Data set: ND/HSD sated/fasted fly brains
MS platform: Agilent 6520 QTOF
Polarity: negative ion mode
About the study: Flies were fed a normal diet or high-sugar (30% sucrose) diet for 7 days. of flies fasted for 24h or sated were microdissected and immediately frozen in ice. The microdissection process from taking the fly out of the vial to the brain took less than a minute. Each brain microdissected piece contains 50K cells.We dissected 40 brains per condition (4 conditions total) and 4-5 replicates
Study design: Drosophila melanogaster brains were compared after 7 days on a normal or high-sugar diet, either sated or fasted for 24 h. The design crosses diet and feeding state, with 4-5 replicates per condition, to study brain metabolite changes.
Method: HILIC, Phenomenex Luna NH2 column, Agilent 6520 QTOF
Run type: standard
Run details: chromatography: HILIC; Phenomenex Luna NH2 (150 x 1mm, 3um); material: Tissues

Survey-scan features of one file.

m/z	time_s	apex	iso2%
306.076	1207	5.1e2	-
143.109	1208	9.9e2	-
171.141	1209	6.1e2	-
253.023	1209	5.3e2	-
272.879	1210	1.1e3	-
171.138	1211	8.5e2	-
174.062	1212	6.1e2	-
192.903	1213	1.4e3	-
252.924	1213	9.0e2	-
354.853	1213	7.1e2	-
133.013	1213	6.1e2	-
177.042	1214	6.7e2	-
330.899	1216	7.9e2	-
257.926	1216	7.6e2	-
416.269	1216	5.8e2	-
432.831	1216	5.7e2	-
361.077	1217	7.3e2	-
534.812	1217	6.5e2	-
395.866	1217	6.0e2	-
208.069	1218	8.5e2	-
253.019	1218	5.7e2	-
285.044	1219	6.9e2	-
414.876	1220	5.4e2	-
208.073	1221	7.3e2	-
412.828	1223	1.2e3	-
338.897	1223	1.1e3	-
150.937	1224	1.3e3	-
174.060	1224	7.4e2	-
495.941	1225	7.0e2	-
137.937	1226	9.8e2	-
202.976	1226	7.3e2	-
1031.985	1226	5.3e2	-
354.858	1227	6.7e2	-
264.944	1227	5.2e2	-
956.982	1228	7.7e2	-
353.854	1228	7.3e2	-
428.834	1228	6.1e2	-
273.882	1229	1.3e3	-
176.895	1229	1.2e3	-
329.032	1229	1.0e3	-
285.100	1229	7.8e2	-
289.036	1229	7.5e2	-
264.949	1229	5.6e2	-
611.147	1229	5.4e2	-
186.979	1230	1.2e3	-
137.024	1230	9.9e2	-
270.932	1230	6.7e2	-
181.014	1231	1.3e3	-
138.937	1232	9.4e2	-
431.832	1232	5.6e2	-
366.890	1232	5.3e2	-
311.903	1233	8.6e2	-
208.070	1233	6.3e2	-
364.889	1234	8.7e2	-
287.913	1234	6.7e2	-
253.020	1234	5.9e2	-
248.972	1235	1.3e3	-
137.939	1235	1.0e3	-
329.029	1235	8.5e2	-
137.028	1235	6.1e2	-
372.862	1236	1.1e3	-
171.140	1236	9.3e2	-
442.870	1236	5.3e2	-
257.927	1237	8.9e2	-
311.900	1237	7.5e2	-
415.876	1237	5.1e2	-
475.840	1238	9.8e2	-
395.866	1239	1.0e3	-
229.012	1239	9.7e2	-
115.076	1239	8.2e2	-
306.076	1239	7.0e2	-
252.924	1240	1.1e3	-
177.040	1240	7.6e2	-
259.920	1240	7.5e2	-
282.081	1240	5.2e2	-
461.992	1240	5.0e2	-
152.931	1241	1.0e3	-
133.012	1241	9.4e2	-
577.969	1242	1.1e3	-
763.063	1242	1.1e3	-
751.939	1242	7.0e2	-
466.024	1242	5.6e2	-
477.978	1242	5.2e2	-
408.874	1242	5.2e2	-
691.973	1243	1.3e3	-
390.865	1243	1.0e3	-
613.992	1243	1.0e3	-
259.023	1243	9.8e2	-
544.001	1243	7.1e2	-
285.100	1243	6.6e2	-
473.844	1243	6.5e2	-
621.978	1243	5.2e2	-
655.952	1244	1.2e3	-
150.042	1244	1.0e3	-
558.062	1244	7.1e2	-
423.012	1244	6.4e2	-
747.094	1244	5.7e2	-
141.017	1244	5.6e2	-
751.934	1245	8.2e2	-
603.966	1245	7.1e2	-
